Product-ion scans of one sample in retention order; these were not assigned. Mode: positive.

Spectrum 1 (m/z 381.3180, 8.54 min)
strong (>30%): 91.054 95.084 105.069 119.084 121.102 131.085 133.100 145.102 159.119 173.133

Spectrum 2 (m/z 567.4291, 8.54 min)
strong (>30%): 109.101 161.134 177.163 189.165 201.164 203.178 215.179 217.198 423.362 424.367

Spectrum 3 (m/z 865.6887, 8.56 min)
strong (>30%): 485.362 486.364
medium (5-30%): 321.279 403.282 404.288 483.348 484.352
weak (<5%): 227.106 487.373

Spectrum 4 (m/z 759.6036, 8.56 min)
strong (>30%): 403.283
medium (5-30%): 375.251 379.283 404.286
weak (<5%): 376.255 378.262 380.287 401.268 402.263 405.292

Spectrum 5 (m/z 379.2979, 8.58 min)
strong (>30%): 136.038
medium (5-30%): 108.044 109.102 110.063 119.085 121.103 131.088 145.101 147.114 154.049

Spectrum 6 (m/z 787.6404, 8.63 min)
strong (>30%): 401.267 402.272 405.299 406.301
medium (5-30%): 403.274 433.295
weak (<5%): 407.306

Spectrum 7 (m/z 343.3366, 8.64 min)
strong (>30%): 93.070 95.084 107.085 109.101 121.101 135.116
medium (5-30%): 81.069 91.053 123.117 149.134

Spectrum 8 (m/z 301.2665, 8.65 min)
strong (>30%): 95.048
medium (5-30%): 91.054 93.068 105.069 107.048 107.085 129.070 131.086 143.085 145.101

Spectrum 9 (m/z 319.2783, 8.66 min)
strong (>30%): 91.054 93.070 95.049 95.085 105.069 107.086 119.085 121.101 131.084 133.102

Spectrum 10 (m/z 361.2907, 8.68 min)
strong (>30%): 95.049
medium (5-30%): 91.055 93.070 95.084 105.069 107.049 107.084 119.085 121.064 131.085

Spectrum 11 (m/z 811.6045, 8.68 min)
strong (>30%): 433.294
medium (5-30%): 401.267 434.297
weak (<5%): 402.270 435.302

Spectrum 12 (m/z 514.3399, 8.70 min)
strong (>30%): 134.059 160.041 178.050 238.073 372.254 412.286
medium (5-30%): 196.061 242.117 354.246 373.256

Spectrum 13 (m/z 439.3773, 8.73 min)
strong (>30%): 189.164 191.181 203.180
medium (5-30%): 121.102 133.102 135.116 147.117 201.163 204.184 205.196

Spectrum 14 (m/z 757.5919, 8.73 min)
strong (>30%): 401.268
medium (5-30%): 379.283 402.271
weak (<5%): 184.072 380.286 403.275

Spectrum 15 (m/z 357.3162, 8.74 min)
strong (>30%): 95.085 109.101
medium (5-30%): 81.069 91.053 93.069 107.086 121.100 123.116 135.116 261.260

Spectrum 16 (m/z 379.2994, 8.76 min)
strong (>30%): 95.048 113.060
medium (5-30%): 93.070 95.084 121.102 131.086 133.101 135.116 136.038 219.212

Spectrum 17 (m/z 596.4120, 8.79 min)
strong (>30%): 113.060 301.254 333.172 335.170 373.183 435.205
medium (5-30%): 183.033 187.027 302.257 334.179

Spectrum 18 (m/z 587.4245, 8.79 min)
strong (>30%): 209.120 218.126 375.222 398.260
medium (5-30%): 113.060 357.212 376.227 398.759 399.224 417.233

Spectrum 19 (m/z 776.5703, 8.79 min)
strong (>30%): 401.267
medium (5-30%): 209.120 218.126 398.260 398.761 402.271
weak (<5%): 399.263

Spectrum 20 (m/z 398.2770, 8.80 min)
strong (>30%): 113.058 333.212 357.211 375.221
medium (5-30%): 95.049 98.973 125.018 209.121 218.125 376.224

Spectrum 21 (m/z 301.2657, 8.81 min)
strong (>30%): 95.048
medium (5-30%): 91.053 93.068 95.085 105.069 107.049 129.069 131.085 143.086 145.100

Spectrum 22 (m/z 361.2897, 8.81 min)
strong (>30%): 95.048 107.049
medium (5-30%): 91.054 95.084 121.064 121.099 131.086 135.116 143.086 147.117

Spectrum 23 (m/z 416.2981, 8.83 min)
strong (>30%): 136.039 152.035
medium (5-30%): 108.044 109.097 154.049 204.067 218.081 232.094 260.142 264.126

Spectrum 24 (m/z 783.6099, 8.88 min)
strong (>30%): 401.267 402.271 405.298
medium (5-30%): 403.273 406.303

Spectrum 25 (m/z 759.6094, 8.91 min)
strong (>30%): 377.267 405.298
medium (5-30%): 378.271 406.301
weak (<5%): 379.275 401.267 402.270 407.301

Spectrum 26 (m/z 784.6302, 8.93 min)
strong (>30%): 405.299
medium (5-30%): 401.268 402.271 406.303

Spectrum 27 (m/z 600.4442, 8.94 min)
strong (>30%): 119.085 145.101 157.102 165.091 203.144 221.154 237.147 303.194 352.238 365.248

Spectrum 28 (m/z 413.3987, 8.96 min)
strong (>30%): 149.096 189.128
medium (5-30%): 150.101 174.104 175.110 190.132 203.144
weak (<5%): 121.100 176.117 411.298

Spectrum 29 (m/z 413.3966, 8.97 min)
strong (>30%): 149.096 189.127
medium (5-30%): 150.099 174.103 175.114 190.132 203.143
weak (<5%): 121.100 188.120

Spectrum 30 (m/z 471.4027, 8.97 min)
strong (>30%): 134.058 178.053 196.061 339.232
medium (5-30%): 153.052 194.042 197.064 216.061 216.130 253.154

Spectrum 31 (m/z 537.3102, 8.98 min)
strong (>30%): 437.274 509.291 510.296
medium (5-30%): 184.073 436.262 449.232 463.251 508.242 521.259 522.262

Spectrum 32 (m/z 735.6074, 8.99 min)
strong (>30%): 377.268 379.283
medium (5-30%): 378.271 380.286
weak (<5%): 244.153 376.274 376.777 381.289

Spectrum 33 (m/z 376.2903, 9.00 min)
strong (>30%): 149.011 223.047 321.210 339.222
medium (5-30%): 107.087 130.998 136.118 167.022 340.217 357.230

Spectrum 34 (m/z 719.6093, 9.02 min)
strong (>30%): 363.289 364.292 377.266 379.283
medium (5-30%): 337.097 341.156 378.267 380.287
weak (<5%): 184.074 381.287

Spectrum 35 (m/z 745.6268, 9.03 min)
strong (>30%): 405.300
medium (5-30%): 363.291 406.303
weak (<5%): 364.292 365.139 407.305

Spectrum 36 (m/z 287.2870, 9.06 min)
strong (>30%): 91.054 93.069 95.085 105.070 119.085 121.101 133.102 135.116 147.117 161.132

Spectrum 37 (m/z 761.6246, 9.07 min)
strong (>30%): 379.283 405.298
medium (5-30%): 377.267 378.271 380.286 406.302
weak (<5%): 287.274 305.285 407.304

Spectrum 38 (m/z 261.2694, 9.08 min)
strong (>30%): 91.053 93.071 95.084 107.085 121.098 135.116
medium (5-30%): 94.071 116.985 140.985 149.133

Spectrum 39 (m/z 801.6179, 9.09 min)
strong (>30%): 405.299 419.277
medium (5-30%): 406.304 416.278 420.283
weak (<5%): 359.255 401.268 407.304 417.285 421.285

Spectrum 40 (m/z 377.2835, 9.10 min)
strong (>30%): 95.047 98.975 113.059 121.101 135.115 185.132 219.213 295.262 334.158 335.167

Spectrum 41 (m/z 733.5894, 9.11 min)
strong (>30%): 377.267
medium (5-30%): 378.270 379.282
weak (<5%): 319.262 380.285

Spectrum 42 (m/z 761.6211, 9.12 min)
strong (>30%): 377.267 405.299
medium (5-30%): 378.270 379.281 380.284 401.266 402.273 406.303
weak (<5%): 319.262 407.304

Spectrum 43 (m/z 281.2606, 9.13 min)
strong (>30%): 91.054 95.085 105.069 107.085 109.100 119.084 121.101 133.101 135.117 147.117

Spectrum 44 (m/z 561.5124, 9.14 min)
strong (>30%): 109.101 133.101 147.117 149.132 161.133 175.148 189.164 245.227 263.238
medium (5-30%): 163.149

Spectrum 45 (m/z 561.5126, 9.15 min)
strong (>30%): 95.085 109.101 133.100 135.117 147.117 149.132 161.132 175.148 245.228 263.238

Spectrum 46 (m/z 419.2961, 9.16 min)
strong (>30%): 359.257
medium (5-30%): 95.083 136.038 137.041 147.114 165.094 295.142 360.260 416.320 417.319

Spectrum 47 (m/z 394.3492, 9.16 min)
strong (>30%): 86.095 132.102
medium (5-30%): 95.084 105.069 107.085 109.101 119.086 121.101 133.101 147.117

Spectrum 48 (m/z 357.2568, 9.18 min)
strong (>30%): 93.070 95.085 107.083 109.101 121.101 135.116 149.132 247.240 265.253 339.292

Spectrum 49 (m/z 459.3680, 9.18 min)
strong (>30%): 165.092
medium (5-30%): 109.100 149.096 177.092 191.108 203.108 205.123 217.123 337.208 441.331

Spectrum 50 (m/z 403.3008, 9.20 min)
strong (>30%): 81.071 136.042 152.015 152.032 179.015 190.049 231.020 241.048 245.034 343.269

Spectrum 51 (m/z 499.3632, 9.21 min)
strong (>30%): 120.076 140.067 156.960 245.043 296.066 351.201 481.329 497.374
medium (5-30%): 322.115 339.223

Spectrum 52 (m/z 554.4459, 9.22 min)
strong (>30%): 339.224
medium (5-30%): 149.012 167.025 223.051 244.153 265.253 321.212 340.224 357.234 376.276

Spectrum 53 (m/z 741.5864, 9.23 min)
strong (>30%): 265.253 339.289 379.282 380.286 388.275 413.217
medium (5-30%): 210.128 247.243 388.776 415.214

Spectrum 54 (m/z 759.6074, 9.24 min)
strong (>30%): 403.284
medium (5-30%): 379.284 404.287
weak (<5%): 380.288 400.276 400.777 405.292

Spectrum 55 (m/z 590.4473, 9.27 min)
strong (>30%): 189.122 210.127 359.228 377.237 400.274 401.238
medium (5-30%): 334.241 360.227 378.244 419.250

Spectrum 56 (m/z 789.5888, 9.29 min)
strong (>30%): 303.269 403.284 404.288 405.292 406.294 437.222
medium (5-30%): 395.209 409.261 438.225 439.216

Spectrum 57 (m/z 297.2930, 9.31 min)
strong (>30%): 93.069 95.085 97.065 107.085 109.101 121.101 135.116 149.132 247.242
medium (5-30%): 111.082

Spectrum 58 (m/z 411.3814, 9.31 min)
strong (>30%): 109.101 121.101 133.102 135.116 147.117 161.132 175.148 189.164 191.180 203.180

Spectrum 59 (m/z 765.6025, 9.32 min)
strong (>30%): 403.285
medium (5-30%): 404.286
weak (<5%): 405.284 705.532

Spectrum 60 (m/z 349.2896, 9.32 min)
strong (>30%): 179.144
medium (5-30%): 123.079 180.148 293.216
weak (<5%): 95.083 107.085 109.063 110.061 193.156 331.267

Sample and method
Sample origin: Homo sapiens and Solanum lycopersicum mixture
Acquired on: maXis
Study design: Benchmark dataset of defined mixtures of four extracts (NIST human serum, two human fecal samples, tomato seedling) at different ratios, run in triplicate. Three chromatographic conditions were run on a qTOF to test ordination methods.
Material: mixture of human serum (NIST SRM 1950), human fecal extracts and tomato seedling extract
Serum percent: 0
Extract: 70/30 methanol/water, SPE Oasis HLB
Dataset: Gradient benchmark dataset for ordination methods (q-TOF data only)
Keywords: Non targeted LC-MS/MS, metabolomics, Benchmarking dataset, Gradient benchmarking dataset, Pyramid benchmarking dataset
